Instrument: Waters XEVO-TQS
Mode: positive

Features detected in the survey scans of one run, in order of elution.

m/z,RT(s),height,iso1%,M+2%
252.724,305,2.4e6,-,-
235.627,307,8.7e6,-,-
233.514,307,7.5e6,-,-
235.499,307,7.3e6,-,-
250.547,307,2.5e6,-,-
139.637,309,6.9e6,-,-
139.957,309,6.4e6,-,-
139.573,309,6.4e6,-,-
139.701,309,6.2e6,-,-
140.213,309,6.0e6,-,-
139.829,309,5.3e6,-,-
267.387,309,3.5e6,-,-
266.171,311,3.0e6,-,-
195.093,311,2.9e6,-,-
239.213,311,2.7e6,-,-
195.349,313,2.9e6,-,-
269.820,315,8.1e6,-,-
269.500,315,6.0e6,-,-
150.203,315,4.5e6,-,-
59.713,317,2.1e7,-,-
221.796,317,5.2e6,-,-
143.415,317,5.0e6,-,-
142.775,317,4.5e6,-,-
194.965,317,3.9e6,-,-
129.967,317,3.8e6,-,-
128.878,317,3.8e6,-,-
266.042,317,3.4e6,-,-
111.203,317,3.3e6,-,-
238.060,317,3.0e6,-,-
250.931,317,2.4e6,-,-
59.073,319,5.4e7,-,-
58.689,319,4.1e7,-,-
58.497,319,1.9e7,-,-
144.312,319,1.7e7,-,-
234.090,319,1.0e7,-,-
181.582,319,8.3e6,-,-
144.120,319,5.5e6,-,-
144.056,319,5.5e6,-,-
270.269,319,5.3e6,-,-
73.803,319,4.4e6,-,-
